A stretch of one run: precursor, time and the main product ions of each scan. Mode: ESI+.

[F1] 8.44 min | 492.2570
strong (>30%): 319.1561 351.1812
medium (5-30%): 219.1549 231.1480 263.1668 291.1548 301.1436 320.1547 323.1840 352.1860 355.2138 383.2101
weak (<5%): 259.1262 415.2443

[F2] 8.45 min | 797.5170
strong (>30%): 797.5224
weak (<5%): 500.7711 567.2742 698.3695 709.2939 783.2921

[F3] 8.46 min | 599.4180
strong (>30%): 311.1271
medium (5-30%): 117.0920 175.1323 312.1308
weak (<5%): 117.1025 142.9382 233.1686 313.1226 531.6589

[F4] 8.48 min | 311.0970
strong (>30%): 110.0760 121.1059 133.0994 142.9372 149.1301 193.0948 193.1542 224.0613 224.1198 268.0811 269.1992 270.1473 283.1177 294.2346

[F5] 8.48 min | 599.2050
strong (>30%): 311.1271
medium (5-30%): 117.0900 312.1305
weak (<5%): 117.1002 175.1321

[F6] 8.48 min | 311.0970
strong (>30%): 111.0840 137.0662 142.9389 171.1268 183.1193 204.1215 209.1390 252.0997 255.1856 269.1066 270.2032 278.1150 294.1425 294.1854

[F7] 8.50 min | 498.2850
strong (>30%): 89.0639 110.0465 133.0948 163.0813 207.1454 210.0835 225.1346 311.1288 353.7266 398.1907 416.2411 418.2307 423.2587 481.2809

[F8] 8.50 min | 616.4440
strong (>30%): 117.0929 175.1318
medium (5-30%): 57.0366 59.0490 115.0757 175.1440 176.1378 233.1775 311.1322 327.1022 346.1805 536.3234 586.3218
weak (<5%): 533.2691

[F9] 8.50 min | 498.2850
strong (>30%): 133.0861 173.0636 205.1293 223.0925 277.2198 283.1799 373.1257 374.1910 411.4687 413.2622 421.2813 434.8248 457.2565 489.4289

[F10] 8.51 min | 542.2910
strong (>30%): 237.1135
medium (5-30%): 101.0601 159.0757 209.1196 215.0980 215.1083 238.1145 293.1743 293.1885 294.1844
weak (<5%): 89.0609 209.1313 451.2463 491.2977

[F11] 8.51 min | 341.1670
strong (>30%): 175.1114 203.1073
medium (5-30%): 147.1183 157.1007 204.1106 231.1055 263.1261
weak (<5%): 119.0866 131.0831 133.1044 147.0826 148.1208 159.1153 185.0981

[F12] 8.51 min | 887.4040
strong (>30%): 599.2646 887.4020
medium (5-30%): 311.1293 600.2634
weak (<5%): 157.0470 311.1403 400.2046 406.1084 553.3223 600.3070 619.1467 629.5406 788.4462 864.4948

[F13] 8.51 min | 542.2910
strong (>30%): 237.1137 293.1739
medium (5-30%): 101.0594 101.0679 159.0734 159.0804 209.1225 215.1021 238.1162 293.1843 294.1764
weak (<5%): 153.0598 159.0874 238.1282

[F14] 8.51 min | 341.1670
strong (>30%): 175.1120 203.1067
medium (5-30%): 119.0876 147.1180 157.1028 185.0988 204.1130 231.1038
weak (<5%): 105.0744 148.1208 158.1130 161.0936 189.0902 324.2817

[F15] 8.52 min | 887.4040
strong (>30%): 599.2715 887.4062
medium (5-30%): 600.2736
weak (<5%): 142.9410 311.1234 311.1427 469.1609 512.1508 546.2719 622.1581 622.1909 641.8956 725.4584 795.2667

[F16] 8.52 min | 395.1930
strong (>30%): 123.0842 157.0724 202.0995 260.1826 276.1495 279.1454 297.2125 299.1422 313.1183 339.1550 380.1972
medium (5-30%): 100.1124 263.1178 354.2100

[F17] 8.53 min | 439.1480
strong (>30%): 126.0848 150.1098 152.0759 198.1210 211.0895 214.1139 221.1338 305.1306 334.1936 367.3326 380.2946 394.3383 399.1666 421.2604

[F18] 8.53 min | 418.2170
strong (>30%): 203.1079 249.1481 263.1282 277.1390
medium (5-30%): 175.1081 175.1166 204.1103 231.0966 231.1064 232.1028 235.1311 235.1471 277.1513 277.1618

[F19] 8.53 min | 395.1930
strong (>30%): 283.0956 339.1662 380.1992
medium (5-30%): 91.8606 167.1090 202.0993 209.0993 247.0947 262.1528 314.1356 338.1615 339.1496 378.1420 381.1941

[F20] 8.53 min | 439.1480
strong (>30%): 173.1441 183.1719 202.2241 303.1886 340.1956 341.1452 341.1872 349.1838 356.2032 361.1972 379.2793 398.2420 399.1474 399.1634

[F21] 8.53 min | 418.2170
strong (>30%): 203.1110 263.1296 277.1435
medium (5-30%): 175.1093 231.0987 235.1283 249.1451 264.1294 264.1414 278.1477 281.1730 309.1787 341.2070 418.2126

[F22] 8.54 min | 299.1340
strong (>30%): 100.0791 137.0594 225.0927 227.0712 243.1036 265.0291
medium (5-30%): 99.0892 197.0971 241.0841 253.1614 258.1810 269.1128 281.0483 282.2254

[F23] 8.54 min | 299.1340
strong (>30%): 137.0609 225.0945 227.0691 240.2359 243.1017
medium (5-30%): 99.0913 100.0769 145.0687 159.0791 161.0617 240.1781 269.1193 269.1281 281.0503

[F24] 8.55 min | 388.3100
strong (>30%): 269.2490
medium (5-30%): 135.0865 255.2297 270.2498 305.8896 345.1805
weak (<5%): 107.0499 232.1243 255.1039 255.2447 271.1645 289.1379 329.1168 347.2397

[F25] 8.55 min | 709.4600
strong (>30%): 709.4702
weak (<5%): 198.1231 213.1666 241.1693 273.1862 345.1768 415.1978 483.2714 554.3075 596.4084 613.9747 619.4188 669.2523 669.3129

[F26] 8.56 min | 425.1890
strong (>30%): 110.0337 138.0659 210.0857 239.1312
medium (5-30%): 110.0425 123.0401 123.0511 139.0650 209.0758 209.0859 237.1151 238.1178 325.1726 383.2881

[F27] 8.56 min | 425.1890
strong (>30%): 138.0658 210.0855 239.1246
medium (5-30%): 83.0913 110.0307 110.0386 123.0425 209.0782 209.0893 211.0918 211.1028 237.1109 238.1181 325.1644

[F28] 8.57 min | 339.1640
strong (>30%): 219.1745
medium (5-30%): 238.1512
weak (<5%): 120.0819 200.2041 209.1171 220.1719 222.1685 222.1956 238.1412 239.1502 241.1665 258.1414 263.1476 298.1384

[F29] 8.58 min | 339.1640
strong (>30%): 219.1741
medium (5-30%): 120.0783 200.2067 220.0918 258.1573
weak (<5%): 238.1521 299.2095

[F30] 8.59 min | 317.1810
strong (>30%): 145.1000 159.1194 271.2072
medium (5-30%): 136.0423 145.1087 147.1173 173.1330 197.1329 218.1176 227.1835 229.1984 243.2123 272.2050 272.2167

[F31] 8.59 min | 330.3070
strong (>30%): 312.3276
medium (5-30%): 70.0667 88.0759 102.0885 102.0953 106.0849 106.0933 286.3063 312.2697 313.3270 313.3363
weak (<5%): 70.0575 189.0669 284.3069

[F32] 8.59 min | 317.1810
strong (>30%): 145.1017 159.1185 218.1194 271.2068
medium (5-30%): 145.1091 147.1176 173.1331 229.2012 243.2124 272.2104
weak (<5%): 136.0375 146.1025 161.1345 253.1940

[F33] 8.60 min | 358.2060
strong (>30%): 224.1533 274.1892 317.2130 340.2939 340.3116
medium (5-30%): 161.1340 213.1585 238.1601 257.0809 264.2000 289.0362 298.7791 317.2262 318.2212

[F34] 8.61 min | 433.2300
strong (>30%): 98.9865 149.0324 280.1422 333.1684 333.2317 377.2006 389.2681 393.0212

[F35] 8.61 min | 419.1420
strong (>30%): 165.0849 191.1483 204.1085 205.1012 214.0864 219.1377 233.1206 251.1641 269.1842 278.0225 279.1622 283.1903 287.2025 402.2672

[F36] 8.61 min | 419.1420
strong (>30%): 191.1434 214.0909 214.1036 219.1386 221.1265 251.1736 265.1423 265.1972 278.1536 279.1621 337.1157 337.1249 378.2457 401.2990

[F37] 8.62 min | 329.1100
strong (>30%): 105.0322 105.0383 159.0440 241.1230
medium (5-30%): 107.0866 119.0866 131.0505 159.1295 163.0761 180.0935 223.1139 225.1332 227.0817 312.2626

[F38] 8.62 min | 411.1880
strong (>30%): 210.1510 266.2485 355.1576
medium (5-30%): 100.1113 111.0504 128.0694 128.0771 168.0818 229.1601 247.1687 266.2664 353.2945 355.1432 370.2231

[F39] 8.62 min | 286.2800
strong (>30%): 77.0403 85.1040 116.0644 133.0645 185.1289 188.1521 201.1666 205.1205 214.1537 219.1418 240.0697 245.1039 257.2107 268.3059

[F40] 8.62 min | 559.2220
strong (>30%): 237.1138
medium (5-30%): 179.0916 209.1190 238.1196 249.0633 250.0621 293.1719 343.1407 364.8127 393.2374 422.2592 434.1316 488.0071 532.2697

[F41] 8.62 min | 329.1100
strong (>30%): 105.0341 105.0441 159.0461 223.1130 312.2768
medium (5-30%): 119.0863 147.0840 151.0264 160.0498 238.1685 241.0951 241.1258 246.0831 312.2584

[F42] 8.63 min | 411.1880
strong (>30%): 355.1535 356.1553
medium (5-30%): 100.1127 129.0533 159.0436 166.1588 182.1603 210.1540 266.2565 284.2609 289.1372 324.1414 393.1850 394.3689

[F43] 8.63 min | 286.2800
strong (>30%): 130.9414 146.0989 173.0587 176.1280 199.1021 203.1331 223.1460 226.1260 227.0922 268.1717 268.3105 269.0530 269.1635 270.1535

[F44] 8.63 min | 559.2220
strong (>30%): 209.1173 237.1142
medium (5-30%): 159.1192 210.1323 238.1111 243.2957 249.0697 291.9740 293.1762 373.7707 390.1970 485.3433 542.4302 551.8190

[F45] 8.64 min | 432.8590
strong (>30%): 98.9831
medium (5-30%): 98.9930 123.0858 135.1215 223.0806 403.1936 416.2881
weak (<5%): 185.1153 283.1562 331.1650 343.1841 360.2266 392.2017 419.1459

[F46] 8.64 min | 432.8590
strong (>30%): 98.9864
medium (5-30%): 75.0002 98.9799 153.0429 189.0503 210.9549 223.0718 253.1392 351.1675 352.0986 361.2728 393.2010 393.2179 419.1529

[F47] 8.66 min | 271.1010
strong (>30%): 105.0348 173.0600 173.0686
medium (5-30%): 117.0693 117.0780 145.0648 174.0614 239.0898 239.1008 254.1189 255.1214
weak (<5%): 106.0425 199.1315 254.1065

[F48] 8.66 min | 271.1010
strong (>30%): 105.0342 173.0594
medium (5-30%): 77.0435 117.0743 118.0812 145.0579 145.0692 174.0623 225.0735 239.0840 239.0954 254.1161
weak (<5%): 123.0829 255.1176

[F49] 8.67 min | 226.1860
strong (>30%): 144.1383
medium (5-30%): 88.0770 102.0916 145.1476
weak (<5%): 74.0612

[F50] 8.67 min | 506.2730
strong (>30%): 305.1790 337.2013 365.1985
medium (5-30%): 273.1525 277.1830 306.1791 333.1740 347.1967 366.2003 369.2256 397.2206 506.2768
weak (<5%): 337.1161 444.3248

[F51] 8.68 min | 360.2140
strong (>30%): 106.0550 106.0608 109.1078 117.0726 169.0635 231.1453 273.2317 290.1692 304.1767 304.2037 320.1784 331.1927 343.3225 344.0603

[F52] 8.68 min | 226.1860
strong (>30%): 144.1389
medium (5-30%): 88.0733 88.0809 102.0917 145.1476
weak (<5%): 74.0608

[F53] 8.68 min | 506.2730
strong (>30%): 305.1768 333.1692 365.1965
medium (5-30%): 273.1456 273.1596 277.1828 306.1821 337.2047 338.2045 366.2007 397.2297 429.2509 506.2800
weak (<5%): 369.2271

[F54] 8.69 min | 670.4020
strong (>30%): 252.1969 482.3148 652.4113
medium (5-30%): 152.1037 152.1125 227.1310 238.1809 253.1989 401.2205 496.3244 497.3325 552.3173 653.4274 670.3987

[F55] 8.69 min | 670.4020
strong (>30%): 152.1093 238.1812 252.1962 401.2158 482.3129
medium (5-30%): 227.1276 383.2144 483.3256 496.3312 514.3463 652.3999 652.4241 653.4137 670.3969

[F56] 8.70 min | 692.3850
strong (>30%): 151.0961 221.1482 223.0783 239.1231 290.1344 353.1764 469.1436 484.9653 518.3101 549.9920 580.0997 606.4100 644.4124 671.3343

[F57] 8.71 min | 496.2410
strong (>30%): 123.0425 214.1260 214.1407 239.1814 248.0837 286.1621 341.9577 415.1105 419.7227 434.0130 456.2826 461.2015 468.3191 485.1411

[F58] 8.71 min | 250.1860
strong (>30%): 235.1368
medium (5-30%): 79.0547 93.0687 98.1018 111.1173 121.1027 133.1110 152.1059 208.1119 209.1159 221.1227 222.1409 233.1142 236.1445

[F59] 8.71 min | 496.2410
strong (>30%): 103.0573 228.0802 351.2648 357.2547 365.1485 396.2302 411.1930 417.2206 455.2188 461.2445 461.2635 461.3443 471.2383 490.9496

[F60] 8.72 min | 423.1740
strong (>30%): 83.0853 95.0907 167.0889 185.1020 187.0552 210.0911 239.1407 291.1723 334.0234 357.2231 379.2319 382.2536 383.1774 388.2735

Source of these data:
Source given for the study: cover crops
Preparation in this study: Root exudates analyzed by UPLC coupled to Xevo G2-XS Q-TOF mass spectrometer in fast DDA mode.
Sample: material: root exudate
Dataset: CoverCrop RootExudates LCMS/MS DDA
